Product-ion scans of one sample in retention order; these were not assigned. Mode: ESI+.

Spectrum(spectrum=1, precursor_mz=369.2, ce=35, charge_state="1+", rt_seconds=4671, msms=[
    (351.4,100),
    (346.2,12),
    (328.0,17),
    (327.2,22),
    (323.3,26),
    (311.3,14),
    (309.1,8),
    (307.5,11),
    (295.3,25),
    (281.1,36),
    (273.4,11),
    (267.2,30),
    (251.2,15),
    (248.8,23),
    (238.5,10),
    (235.2,36),
    (221.2,17),
    (213.1,12),
    (207.2,27),
    (197.0,10),
    (166.9,10),
    (151.0,13)
])

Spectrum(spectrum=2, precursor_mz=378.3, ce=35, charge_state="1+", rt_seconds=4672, msms=[
    (363.0,5),
    (361.0,100),
    (360.1,58),
    (337.1,3),
    (332.3,14),
    (325.4,7),
    (303.8,3),
    (295.4,8),
    (289.0,18),
    (264.2,8),
    (257.7,16),
    (253.8,3),
    (219.2,9),
    (217.0,16),
    (216.1,5),
    (186.7,4),
    (176.5,11),
    (175.0,5),
    (169.2,3),
    (139.1,3),
    (135.3,10),
    (123.3,3)
])

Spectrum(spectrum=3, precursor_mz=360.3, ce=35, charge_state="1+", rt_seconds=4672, msms=[
    (343.1,11),
    (342.3,100),
    (339.3,12),
    (325.0,16),
    (311.0,45),
    (295.2,8),
    (289.1,8),
    (286.1,7),
    (275.2,8),
    (268.7,10),
    (261.4,8),
    (257.8,16),
    (252.4,12),
    (251.3,28),
    (245.3,8),
    (239.2,10),
    (235.3,18),
    (199.1,9),
    (193.3,14),
    (191.1,13),
    (177.0,10),
    (143.2,8)
])

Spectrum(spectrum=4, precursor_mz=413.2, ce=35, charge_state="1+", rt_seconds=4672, msms=[
    (404.4,11),
    (395.4,100),
    (394.8,10),
    (377.7,10),
    (369.4,10),
    (368.4,23),
    (364.2,13),
    (353.3,11),
    (339.5,14),
    (325.1,27),
    (319.5,11),
    (311.4,12),
    (300.9,8),
    (279.1,9),
    (265.0,16),
    (263.0,18),
    (251.1,14),
    (241.1,17),
    (235.0,13),
    (228.9,14),
    (212.9,8),
    (208.9,14)
])

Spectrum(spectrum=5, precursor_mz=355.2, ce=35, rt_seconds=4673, msms=[
    (337.7,5),
    (337.1,100),
    (323.5,2),
    (319.4,2),
    (314.0,27),
    (309.3,6),
    (281.2,3),
    (269.4,2),
    (268.0,4),
    (267.2,7),
    (255.2,2),
    (173.0,3)
])

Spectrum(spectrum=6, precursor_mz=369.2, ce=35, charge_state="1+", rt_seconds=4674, msms=[
    (351.3,100),
    (327.2,24),
    (311.4,11),
    (308.2,10),
    (295.4,9),
    (291.5,9),
    (283.4,23),
    (281.3,15),
    (269.2,60),
    (267.4,40),
    (263.0,23),
    (241.0,43),
    (239.1,43),
    (235.0,6),
    (211.0,16),
    (193.0,28),
    (164.9,22)
])

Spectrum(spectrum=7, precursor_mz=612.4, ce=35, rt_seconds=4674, msms=[
    (595.4,100),
    (594.8,34),
    (584.9,3),
    (576.1,2),
    (552.3,4),
    (551.1,3),
    (507.5,2),
    (476.2,3),
    (463.6,3),
    (393.7,2),
    (356.6,2),
    (313.0,6),
    (269.1,8),
    (208.0,2),
    (193.0,5),
    (175.0,2)
])

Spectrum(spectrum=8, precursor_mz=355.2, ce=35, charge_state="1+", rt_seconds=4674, msms=[
    (337.2,100),
    (313.9,10),
    (284.9,7),
    (267.0,6),
    (225.2,2),
    (203.0,3),
    (132.8,2)
])

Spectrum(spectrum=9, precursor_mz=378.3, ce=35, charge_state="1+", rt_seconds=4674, msms=[
    (361.2,74),
    (360.2,100),
    (347.2,11),
    (343.0,14),
    (341.8,24),
    (328.5,14),
    (316.3,7),
    (293.4,7),
    (291.7,13),
    (289.0,21),
    (277.3,10),
    (251.1,19),
    (246.2,8),
    (215.9,22),
    (206.9,11),
    (173.1,9),
    (163.2,14),
    (155.5,9),
    (147.1,12),
    (141.1,14),
    (139.1,12),
    (132.9,7)
])

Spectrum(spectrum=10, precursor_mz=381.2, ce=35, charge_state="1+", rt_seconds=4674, msms=[
    (379.2,5),
    (367.7,3),
    (363.3,100),
    (362.3,7),
    (357.4,6),
    (345.5,18),
    (340.2,8),
    (338.8,2),
    (335.4,12),
    (323.1,7),
    (320.9,7),
    (317.6,2),
    (311.2,6),
    (308.3,8),
    (306.3,6),
    (295.3,7),
    (267.2,3),
    (263.1,3),
    (250.9,9),
    (203.0,9),
    (195.2,3),
    (192.8,3)
])

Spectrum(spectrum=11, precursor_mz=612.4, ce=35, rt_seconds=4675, msms=[
    (595.3,100),
    (594.1,3),
    (495.1,7),
    (488.9,3),
    (345.1,2),
    (312.9,4)
])

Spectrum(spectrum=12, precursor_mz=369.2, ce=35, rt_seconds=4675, msms=[
    (351.3,100),
    (333.0,13),
    (323.0,10),
    (311.4,12),
    (309.7,16),
    (297.2,8),
    (291.4,11),
    (285.2,15),
    (281.4,18),
    (267.3,7),
    (263.2,15),
    (257.4,14),
    (239.4,11),
    (237.2,5),
    (206.2,10),
    (197.2,7),
    (194.3,6),
    (185.3,6),
    (181.8,6),
    (177.1,12),
    (137.0,6),
    (124.9,18)
])

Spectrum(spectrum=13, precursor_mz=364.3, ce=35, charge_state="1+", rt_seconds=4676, msms=[
    (347.4,100),
    (323.8,12),
    (307.2,21),
    (306.2,15),
    (305.4,15),
    (295.0,22),
    (291.1,13),
    (277.1,23),
    (267.3,5),
    (265.2,5),
    (261.4,13),
    (237.2,5),
    (216.2,10),
    (194.0,4),
    (193.0,4),
    (178.8,16),
    (155.2,28),
    (148.9,11),
    (139.9,20),
    (136.0,5),
    (125.1,5)
])

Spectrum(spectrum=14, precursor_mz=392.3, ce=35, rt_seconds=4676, msms=[
    (361.3,5),
    (357.2,17),
    (351.3,11),
    (343.3,70),
    (338.0,5),
    (292.2,6),
    (283.2,8),
    (280.1,20),
    (279.5,9),
    (278.5,34),
    (273.1,8),
    (269.2,5),
    (263.9,19),
    (262.1,8),
    (260.6,10),
    (233.2,7),
    (207.2,10),
    (167.1,20),
    (149.1,100),
    (139.4,6),
    (129.2,5),
    (97.4,6)
])

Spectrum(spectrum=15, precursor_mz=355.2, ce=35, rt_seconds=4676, msms=[
    (337.3,100),
    (331.8,5),
    (314.0,31),
    (309.4,2),
    (301.6,3),
    (261.3,5),
    (243.3,5),
    (241.2,7),
    (213.1,4),
    (207.2,4),
    (110.9,2),
    (105.1,3)
])

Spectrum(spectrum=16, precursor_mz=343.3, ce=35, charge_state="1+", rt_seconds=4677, msms=[
    (325.2,100),
    (307.2,5)
])

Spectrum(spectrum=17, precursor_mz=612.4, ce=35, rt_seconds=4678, msms=[
    (595.8,7),
    (595.2,100),
    (577.3,5),
    (507.3,4),
    (491.1,10),
    (354.4,5),
    (338.0,2),
    (308.8,4),
    (251.1,4)
])

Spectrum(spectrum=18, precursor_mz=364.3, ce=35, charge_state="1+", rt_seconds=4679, msms=[
    (347.1,13),
    (346.1,100),
    (328.9,12),
    (323.4,8),
    (296.2,7),
    (287.1,6),
    (281.2,5),
    (277.1,19),
    (258.8,11),
    (254.2,10),
    (240.4,10),
    (235.1,6),
    (195.3,11),
    (183.1,8),
    (179.3,5),
    (151.1,6),
    (141.2,16),
    (134.9,8),
    (127.1,6),
    (124.9,8),
    (113.1,9),
    (111.1,6)
])

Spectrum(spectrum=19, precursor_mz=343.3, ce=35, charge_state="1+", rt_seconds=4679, msms=[
    (325.2,100)
])

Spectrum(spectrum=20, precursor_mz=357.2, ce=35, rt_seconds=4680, msms=[
    (339.3,100),
    (338.5,4),
    (332.9,6),
    (321.2,11),
    (315.8,11),
    (308.2,9),
    (294.0,3),
    (290.0,2),
    (270.2,2),
    (268.0,2),
    (263.5,3),
    (245.4,11),
    (211.1,2),
    (203.5,2),
    (171.1,3),
    (143.3,2)
])

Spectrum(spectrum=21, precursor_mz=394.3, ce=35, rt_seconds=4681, msms=[
    (383.1,3),
    (377.6,15),
    (377.0,100),
    (353.5,6),
    (351.3,6),
    (345.3,18),
    (341.6,23),
    (336.3,11),
    (335.5,3),
    (327.2,13),
    (285.2,5),
    (263.2,15),
    (261.9,8),
    (257.1,4),
    (254.1,7),
    (243.1,6),
    (214.6,6),
    (169.1,3),
    (141.0,6),
    (122.1,3)
])

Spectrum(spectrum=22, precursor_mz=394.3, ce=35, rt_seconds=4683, msms=[
    (377.2,100),
    (376.0,23),
    (341.3,35),
    (323.4,24),
    (311.3,29),
    (273.4,15)
])

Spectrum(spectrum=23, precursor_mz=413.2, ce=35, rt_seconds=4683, msms=[
    (396.4,8),
    (395.4,100),
    (386.2,12),
    (380.8,11),
    (367.2,12),
    (364.2,7),
    (349.3,13),
    (319.4,8),
    (318.3,7),
    (303.3,14),
    (298.3,8),
    (297.3,11),
    (291.5,11),
    (283.0,13),
    (271.0,9),
    (265.4,16),
    (257.4,21),
    (255.2,18),
    (251.5,14),
    (243.2,12),
    (227.0,11),
    (213.2,10)
])

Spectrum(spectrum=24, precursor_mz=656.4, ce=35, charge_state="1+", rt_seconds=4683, msms=[
    (647.2,26),
    (640.4,4),
    (639.2,100),
    (637.9,24),
    (613.2,5),
    (612.4,8),
    (541.2,4),
    (535.0,3),
    (533.6,3),
    (506.8,10),
    (498.2,7),
    (489.3,9),
    (436.0,3),
    (401.3,8),
    (400.5,6),
    (397.2,10),
    (391.2,8),
    (375.5,7),
    (373.6,12),
    (313.1,3),
    (269.0,25),
    (265.3,6)
])

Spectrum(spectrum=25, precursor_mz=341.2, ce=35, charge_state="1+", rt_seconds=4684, msms=[
    (323.3,100),
    (247.3,6),
    (245.4,2)
])

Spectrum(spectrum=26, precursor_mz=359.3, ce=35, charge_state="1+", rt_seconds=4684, msms=[
    (342.1,3),
    (341.2,100),
    (324.1,4),
    (323.4,8),
    (318.0,10),
    (315.4,2),
    (305.1,4),
    (265.3,9),
    (258.1,3),
    (251.3,26),
    (247.4,2),
    (171.4,2),
    (166.4,3),
    (109.0,4)
])

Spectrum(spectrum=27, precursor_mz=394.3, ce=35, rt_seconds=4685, msms=[
    (386.1,7),
    (379.5,6),
    (378.1,7),
    (377.4,100),
    (376.3,53),
    (374.7,16),
    (359.3,7),
    (353.1,10),
    (345.2,4),
    (341.2,10),
    (336.4,8),
    (309.5,7),
    (281.3,14),
    (177.0,10),
    (136.9,12)
])

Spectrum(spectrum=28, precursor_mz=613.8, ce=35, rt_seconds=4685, msms=[
    (597.2,26),
    (596.3,100),
    (595.6,86),
    (578.1,6),
    (577.4,13),
    (530.1,8),
    (518.2,7),
    (501.7,13),
    (491.3,14),
    (490.6,13),
    (475.3,12),
    (463.1,6),
    (419.4,3),
    (416.4,3),
    (402.2,6),
    (312.9,22),
    (307.5,8),
    (266.2,3),
    (235.5,16)
])

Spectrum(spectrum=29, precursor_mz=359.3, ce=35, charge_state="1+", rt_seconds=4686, msms=[
    (341.3,100),
    (323.5,3),
    (313.1,3),
    (310.4,4),
    (307.8,3),
    (287.3,2),
    (273.1,3),
    (270.9,2),
    (269.2,5),
    (259.1,2),
    (251.1,16),
    (247.1,10),
    (172.9,3)
])

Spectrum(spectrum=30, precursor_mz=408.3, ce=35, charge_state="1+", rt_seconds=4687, msms=[
    (394.2,28),
    (390.9,41),
    (390.2,100),
    (378.1,15),
    (373.1,49),
    (367.5,7),
    (363.4,8),
    (358.9,37),
    (348.3,7),
    (341.4,24),
    (332.1,12),
    (323.3,57),
    (305.0,11),
    (300.6,10),
    (283.1,9),
    (264.9,42),
    (263.3,7),
    (257.2,16),
    (230.9,8),
    (199.0,13),
    (173.0,15),
    (136.5,10)
])

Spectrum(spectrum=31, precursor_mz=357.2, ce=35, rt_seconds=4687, msms=[
    (339.3,100),
    (315.6,9),
    (309.3,3),
    (283.0,5),
    (274.4,3),
    (269.0,3),
    (263.2,14),
    (245.4,3),
    (227.9,2),
    (185.2,5),
    (167.0,2),
    (158.1,2),
    (155.0,2),
    (133.9,2)
])

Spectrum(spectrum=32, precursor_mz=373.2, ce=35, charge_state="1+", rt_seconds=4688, msms=[
    (365.2,19),
    (364.3,9),
    (355.1,100),
    (353.6,21),
    (339.5,7),
    (329.1,6),
    (287.4,25),
    (281.1,33),
    (279.2,82),
    (275.9,15),
    (245.0,14),
    (239.0,12),
    (235.9,14),
    (233.3,21),
    (231.2,31),
    (227.0,15),
    (215.0,12),
    (213.1,12),
    (179.1,12),
    (169.2,10),
    (128.9,10),
    (100.9,6)
])

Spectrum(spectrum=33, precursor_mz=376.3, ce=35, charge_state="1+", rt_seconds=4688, msms=[
    (359.7,5),
    (359.0,100),
    (345.3,18),
    (341.2,71),
    (326.9,4),
    (320.2,5),
    (319.4,5),
    (316.0,11),
    (305.3,10),
    (293.4,6),
    (291.2,29),
    (288.7,7),
    (276.4,7),
    (255.4,10),
    (251.6,17),
    (246.5,21),
    (242.9,5),
    (222.1,11),
    (208.8,9),
    (185.1,6),
    (156.7,5),
    (131.0,5)
])

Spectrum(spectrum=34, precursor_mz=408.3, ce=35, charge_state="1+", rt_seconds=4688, msms=[
    (391.0,12),
    (390.4,100),
    (380.0,21),
    (373.3,22),
    (372.4,14),
    (363.3,14),
    (362.1,12),
    (359.2,24),
    (348.2,5),
    (337.5,9),
    (286.7,14),
    (271.3,15),
    (217.3,7),
    (183.0,8),
    (156.8,14),
    (141.0,22)
])

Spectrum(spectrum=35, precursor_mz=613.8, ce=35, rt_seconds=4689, msms=[
    (614.1,6),
    (597.1,10),
    (596.3,100),
    (595.3,14),
    (572.1,5),
    (549.1,3),
    (540.2,8),
    (537.5,3),
    (491.2,4),
    (490.1,10),
    (445.4,3),
    (412.2,5),
    (404.1,5),
    (403.1,3),
    (399.2,5),
    (383.1,4),
    (379.3,3),
    (377.2,2),
    (314.1,8),
    (292.9,2),
    (197.9,3),
    (192.0,5)
])

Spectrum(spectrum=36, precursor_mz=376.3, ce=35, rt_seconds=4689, msms=[
    (359.1,81),
    (358.4,80),
    (355.4,13),
    (341.3,100),
    (337.9,4),
    (335.3,7),
    (327.5,11),
    (317.1,4),
    (313.2,8),
    (305.2,10),
    (302.1,4),
    (301.1,9),
    (282.6,15),
    (279.4,10),
    (273.3,19),
    (267.1,10),
    (246.8,7),
    (246.1,7),
    (240.9,5),
    (177.2,7),
    (155.1,5),
    (151.2,7)
])

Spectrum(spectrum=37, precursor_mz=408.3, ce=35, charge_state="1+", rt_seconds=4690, msms=[
    (391.1,88),
    (390.4,100),
    (373.3,38),
    (365.2,27),
    (341.1,30),
    (323.3,26),
    (265.1,11),
    (196.6,16),
    (172.1,8),
    (157.2,16),
    (140.8,19),
    (131.1,12)
])

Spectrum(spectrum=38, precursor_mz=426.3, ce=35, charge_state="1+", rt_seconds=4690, msms=[
    (422.7,6),
    (417.2,9),
    (409.7,10),
    (408.3,100),
    (398.0,5),
    (388.2,13),
    (367.2,3),
    (366.3,5),
    (364.1,9),
    (339.0,6),
    (307.4,4),
    (281.6,6),
    (265.1,10),
    (263.3,2),
    (259.3,8),
    (245.4,3),
    (239.1,7),
    (230.9,5),
    (213.1,4),
    (177.2,5)
])

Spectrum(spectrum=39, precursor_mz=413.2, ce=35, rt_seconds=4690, msms=[
    (396.1,14),
    (395.4,100),
    (372.2,10),
    (351.9,8),
    (341.2,7),
    (339.0,11),
    (326.0,14),
    (319.3,10),
    (303.3,7),
    (301.0,16),
    (300.3,11),
    (299.3,9),
    (297.3,13),
    (291.4,7),
    (285.2,8),
    (278.5,7),
    (271.1,12),
    (265.4,6),
    (257.2,16),
    (251.3,10),
    (243.1,11),
    (227.0,8)
])

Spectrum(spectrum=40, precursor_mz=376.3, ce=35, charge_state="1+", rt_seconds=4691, msms=[
    (359.2,44),
    (358.3,100),
    (341.3,65),
    (331.3,4),
    (327.4,12),
    (323.1,20),
    (315.5,8),
    (313.5,7),
    (309.3,16),
    (305.5,5),
    (291.5,11),
    (267.2,9),
    (219.6,7),
    (211.3,8),
    (209.1,10),
    (195.2,5),
    (193.4,4),
    (185.2,5),
    (173.2,3),
    (170.2,2),
    (129.0,4),
    (123.1,6)
])

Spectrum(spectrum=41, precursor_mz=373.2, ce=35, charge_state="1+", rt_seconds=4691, msms=[
    (364.4,14),
    (355.2,100),
    (329.5,4),
    (313.1,4),
    (297.4,4),
    (287.2,7),
    (285.3,20),
    (281.2,15),
    (279.2,56),
    (273.3,5),
    (267.2,7),
    (263.4,6),
    (261.3,6),
    (257.2,18),
    (252.1,7),
    (211.3,6),
    (203.3,9),
    (173.0,12),
    (168.6,4),
    (154.5,5),
    (142.9,7),
    (120.9,9)
])

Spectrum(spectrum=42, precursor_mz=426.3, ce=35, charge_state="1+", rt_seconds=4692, msms=[
    (409.3,25),
    (408.1,100),
    (406.4,15),
    (383.5,4),
    (381.1,9),
    (364.4,6),
    (357.3,3),
    (349.1,4),
    (323.1,13),
    (311.9,5),
    (281.2,6),
    (259.1,3),
    (215.3,4),
    (133.1,6)
])

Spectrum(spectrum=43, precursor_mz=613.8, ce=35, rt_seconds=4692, msms=[
    (596.3,44),
    (309.1,100)
])

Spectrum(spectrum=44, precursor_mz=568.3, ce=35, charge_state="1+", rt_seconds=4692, msms=[
    (551.4,100),
    (550.8,28),
    (538.1,6),
    (519.4,13),
    (509.5,23),
    (447.5,5),
    (445.0,8),
    (334.4,8),
    (312.9,5),
    (309.1,12),
    (265.3,3)
])

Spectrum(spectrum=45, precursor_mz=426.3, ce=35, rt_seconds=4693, msms=[
    (411.3,19),
    (409.2,8),
    (408.1,100),
    (394.9,9),
    (390.5,18),
    (388.1,17),
    (365.3,5),
    (362.3,9),
    (359.1,15),
    (357.5,19),
    (341.5,5),
    (253.3,8),
    (241.3,5),
    (239.2,20),
    (227.2,8),
    (223.0,3),
    (215.7,13),
    (214.1,3),
    (184.8,12),
    (161.1,7),
    (156.9,4),
    (142.8,8)
])

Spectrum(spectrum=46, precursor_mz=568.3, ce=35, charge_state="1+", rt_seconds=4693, msms=[
    (568.2,7),
    (558.7,8),
    (551.3,100),
    (550.1,13),
    (549.4,15),
    (531.7,2),
    (496.1,6),
    (447.1,7),
    (444.1,4),
    (443.0,5),
    (401.5,2),
    (386.2,10),
    (383.5,3),
    (381.3,2),
    (357.1,9),
    (351.6,17),
    (350.1,5),
    (325.1,4),
    (323.0,3),
    (312.8,3),
    (269.1,7)
])

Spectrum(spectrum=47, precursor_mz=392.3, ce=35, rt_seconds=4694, msms=[
    (392.5,11),
    (389.0,10),
    (374.0,20),
    (360.7,15),
    (356.3,11),
    (354.2,8),
    (351.3,6),
    (346.3,11),
    (343.3,100),
    (342.4,10),
    (325.0,9),
    (298.4,7),
    (279.8,54),
    (278.6,11),
    (261.1,7),
    (239.3,6),
    (167.8,7),
    (166.8,19),
    (165.2,8),
    (149.0,54),
    (145.0,8),
    (139.2,14)
])

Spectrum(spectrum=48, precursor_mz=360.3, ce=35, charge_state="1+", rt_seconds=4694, msms=[
    (343.1,20),
    (342.1,100),
    (329.2,6),
    (325.0,8),
    (324.3,8),
    (310.6,11),
    (293.4,13),
    (275.2,28),
    (270.7,7),
    (266.1,8),
    (252.1,18),
    (235.3,20),
    (225.3,6),
    (223.1,5),
    (211.3,12),
    (205.1,6),
    (197.2,14),
    (193.3,7),
    (191.1,9),
    (187.1,7),
    (169.1,11),
    (165.1,7)
])

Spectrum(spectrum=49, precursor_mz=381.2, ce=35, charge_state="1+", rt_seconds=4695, msms=[
    (364.4,13),
    (363.3,100),
    (343.7,6),
    (323.2,3),
    (300.2,2),
    (293.3,12),
    (286.5,2),
    (278.5,6),
    (239.2,3),
    (193.2,5),
    (171.1,6)
])

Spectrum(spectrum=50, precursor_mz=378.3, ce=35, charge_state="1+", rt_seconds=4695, msms=[
    (363.2,6),
    (361.1,100),
    (360.2,35),
    (343.0,18),
    (337.3,7),
    (325.3,24),
    (309.0,17),
    (306.3,9),
    (278.2,4),
    (268.0,10),
    (265.5,10),
    (259.5,13),
    (215.8,16),
    (214.3,7),
    (196.5,9),
    (168.9,9),
    (144.9,6),
    (136.9,9),
    (133.2,17),
    (123.2,19),
    (117.3,24),
    (99.3,6)
])

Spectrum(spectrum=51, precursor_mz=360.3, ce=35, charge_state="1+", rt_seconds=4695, msms=[
    (343.0,8),
    (342.2,100),
    (329.5,6),
    (325.1,23),
    (324.4,6),
    (318.3,9),
    (314.5,19),
    (293.2,12),
    (275.3,69),
    (269.4,10),
    (267.1,10),
    (257.2,6),
    (255.2,12),
    (251.2,10),
    (249.0,6),
    (235.2,14),
    (199.0,22),
    (191.2,48),
    (181.1,10),
    (155.0,8),
    (151.3,7),
    (137.3,14)
])

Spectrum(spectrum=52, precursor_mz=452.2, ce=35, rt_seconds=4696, msms=[
    (435.6,31),
    (435.0,100),
    (433.9,49),
    (420.8,22),
    (403.1,64),
    (352.3,37),
    (351.3,18),
    (337.4,20),
    (335.2,16),
    (332.3,13),
    (331.3,19),
    (330.5,26),
    (328.7,17),
    (325.5,15),
    (257.5,13),
    (245.9,32),
    (237.4,28),
    (232.6,35),
    (209.1,17),
    (199.1,15),
    (172.9,18),
    (158.9,12)
])

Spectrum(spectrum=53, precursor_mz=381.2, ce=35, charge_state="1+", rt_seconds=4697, msms=[
    (364.4,36),
    (363.3,100),
    (345.4,5),
    (340.1,3),
    (335.3,4),
    (328.1,3),
    (323.1,4),
    (319.1,3),
    (289.1,4),
    (281.3,4),
    (279.5,2),
    (267.3,7),
    (266.0,3),
    (252.1,3),
    (193.8,6)
])

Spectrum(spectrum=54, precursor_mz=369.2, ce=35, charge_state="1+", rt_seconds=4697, msms=[
    (351.2,100),
    (333.5,33),
    (323.4,18),
    (309.3,17),
    (295.2,53),
    (281.3,70),
    (269.2,9),
    (267.1,10),
    (265.4,13),
    (253.4,22),
    (248.4,27),
    (241.1,18),
    (239.3,40),
    (237.3,21),
    (227.2,13),
    (225.3,14),
    (221.3,18),
    (209.1,14),
    (197.0,10),
    (193.3,18),
    (192.1,12),
    (187.1,13)
])

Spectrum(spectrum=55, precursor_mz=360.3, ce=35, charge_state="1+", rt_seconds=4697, msms=[
    (343.1,73),
    (342.1,100),
    (329.4,10),
    (324.5,16),
    (311.1,21),
    (301.3,12),
    (293.5,13),
    (288.8,15),
    (275.0,33),
    (267.3,8),
    (265.3,23),
    (252.1,9),
    (248.6,17),
    (235.1,34),
    (213.5,12),
    (197.0,10),
    (182.9,8),
    (168.4,8),
    (165.2,10),
    (155.1,9),
    (153.1,17),
    (149.3,13)
])

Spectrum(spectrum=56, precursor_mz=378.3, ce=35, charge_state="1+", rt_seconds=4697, msms=[
    (369.4,47),
    (361.0,52),
    (360.2,100),
    (343.0,15),
    (342.3,52),
    (322.0,48),
    (304.1,22),
    (292.1,23),
    (278.1,23),
    (259.3,26),
    (254.1,28),
    (242.1,12),
    (223.2,40),
    (187.1,53),
    (169.1,40),
    (154.8,25),
    (144.9,24),
    (125.0,34),
    (109.1,14)
])

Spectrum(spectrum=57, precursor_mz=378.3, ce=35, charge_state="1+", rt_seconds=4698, msms=[
    (369.3,17),
    (361.1,76),
    (360.1,100),
    (342.8,21),
    (337.2,6),
    (336.4,9),
    (329.1,9),
    (318.2,8),
    (311.1,6),
    (289.1,29),
    (288.3,8),
    (242.9,6),
    (237.1,10),
    (209.0,10),
    (197.2,15),
    (183.2,8),
    (181.0,21),
    (161.1,9),
    (159.2,6),
    (155.0,14),
    (144.8,15),
    (141.1,7)
])

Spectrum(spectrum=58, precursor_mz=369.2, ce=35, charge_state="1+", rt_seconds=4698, msms=[
    (351.3,100),
    (281.1,78),
    (267.2,19),
    (253.3,51),
    (251.3,20),
    (237.3,33),
    (235.3,33),
    (221.3,81),
    (215.2,48),
    (211.2,39),
    (191.9,18),
    (113.0,38),
    (108.8,41),
    (97.3,20)
])

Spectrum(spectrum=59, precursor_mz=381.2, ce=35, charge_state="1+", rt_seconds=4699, msms=[
    (364.3,4),
    (363.3,100),
    (360.4,2),
    (353.6,3),
    (325.3,4),
    (321.2,3),
    (311.3,3),
    (307.3,2),
    (277.2,2),
    (265.2,4),
    (249.1,2),
    (189.1,2)
])

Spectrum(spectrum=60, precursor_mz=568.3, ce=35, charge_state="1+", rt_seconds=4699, msms=[
    (552.4,2),
    (551.2,100),
    (526.7,3),
    (522.2,3),
    (464.4,2),
    (463.0,2),
    (447.5,2),
    (445.3,3),
    (357.4,3),
    (313.1,3)
])

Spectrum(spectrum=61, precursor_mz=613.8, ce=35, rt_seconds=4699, msms=[
    (596.2,98),
    (595.4,100),
    (412.3,16)
])

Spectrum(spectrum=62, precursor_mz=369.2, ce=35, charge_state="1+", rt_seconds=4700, msms=[
    (351.2,100),
    (345.5,7),
    (333.0,31),
    (328.2,12),
    (327.2,16),
    (315.4,7),
    (311.1,6),
    (309.1,10),
    (295.1,10),
    (283.0,7),
    (281.1,72),
    (277.3,7),
    (269.3,8),
    (267.1,5),
    (253.3,15),
    (223.1,14),
    (213.0,6),
    (209.1,13),
    (193.2,22),
    (179.2,13),
    (151.0,10),
    (129.1,17)
])

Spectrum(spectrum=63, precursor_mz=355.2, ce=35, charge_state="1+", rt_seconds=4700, msms=[
    (354.8,3),
    (337.2,100),
    (333.1,3),
    (331.3,3),
    (313.8,41),
    (301.3,2),
    (297.2,2),
    (296.3,2),
    (281.0,2),
    (267.1,4),
    (261.2,3),
    (243.3,4),
    (211.0,4),
    (189.0,2),
    (167.0,3),
    (146.9,4)
])

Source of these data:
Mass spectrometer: LTQ-FT (Thermo Fisher Scientific)
Sample: a blank or control run
Title: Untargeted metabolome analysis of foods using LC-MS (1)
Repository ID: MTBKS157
